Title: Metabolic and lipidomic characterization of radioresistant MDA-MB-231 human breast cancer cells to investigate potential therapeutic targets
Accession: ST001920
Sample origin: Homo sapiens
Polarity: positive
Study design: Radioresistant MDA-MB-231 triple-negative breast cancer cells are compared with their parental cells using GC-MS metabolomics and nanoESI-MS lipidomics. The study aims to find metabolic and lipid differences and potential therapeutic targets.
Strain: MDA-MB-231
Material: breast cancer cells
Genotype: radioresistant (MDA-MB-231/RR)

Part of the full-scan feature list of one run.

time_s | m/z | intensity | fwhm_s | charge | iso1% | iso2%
102 | 832.3 | 3.1e4 | 3 | - | - | -
102 | 627.1 | 3.0e4 | 5 | - | - | -
102 | 782.5 | 3.0e4 | 7 | - | - | -
102 | 824.1 | 2.9e4 | 7 | - | - | -
102 | 531.8 | 2.6e4 | 4 | - | - | -
102 | 810.9 | 2.4e4 | 1 | - | - | -
102 | 1041.7 | 2.2e4 | 5 | - | - | -
102 | 835.3 | 2.7e4 | 8 | 1 | 79 | -
102 | 811.4 | 2.2e4 | 11 | - | - | -
102 | 523.0 | 2.2e4 | 2 | - | - | -
102 | 1014.2 | 3.1e4 | 7 | - | - | -
102 | 733.6 | 2.9e4 | 6 | - | - | -
102 | 774.7 | 2.8e4 | 10 | - | - | -
102 | 763.1 | 2.4e4 | 2 | - | - | -
102 | 794.5 | 2.2e4 | 4 | - | - | -
102 | 605.6 | 2.0e4 | 1 | - | - | -
102 | 706.7 | 2.0e4 | 1 | - | - | -
102 | 1035.9 | 3.3e4 | 5 | - | - | -
102 | 806.0 | 2.4e4 | 10 | - | - | -
102 | 1035.9 | 2.3e4 | 3 | - | - | -
102 | 825.2 | 2.2e4 | 9 | - | - | -
102 | 1038.0 | 2.0e4 | 8 | 1 | 98 | -
102 | 607.9 | 3.5e4 | 12 | - | - | -
102 | 768.5 | 2.7e4 | 6 | - | - | -
102 | 822.0 | 2.6e4 | 2 | - | - | -
102 | 639.2 | 2.5e4 | 8 | - | - | -
102 | 831.7 | 2.8e4 | 8 | - | - | -
102 | 733.1 | 2.7e4 | 3 | - | - | -
102 | 777.4 | 2.5e4 | 5 | - | - | -
102 | 811.6 | 2.3e4 | 14 | - | - | -
102 | 824.4 | 2.0e4 | 2 | - | - | -
102 | 785.8 | 4.0e4 | 5 | - | - | -
102 | 532.0 | 3.7e4 | 3 | 1 | 45 | -
102 | 684.0 | 2.8e4 | 6 | - | - | -
102 | 721.3 | 2.6e4 | 5 | 1 | 63 | -
102 | 830.6 | 2.4e4 | 3 | - | - | -
102 | 641.7 | 2.2e4 | 4 | - | - | -
102 | 617.0 | 2.1e4 | 12 | - | - | -
102 | 705.4 | 2.1e4 | 4 | - | - | -
103 | 685.0 | 2.9e4 | 6 | - | - | -
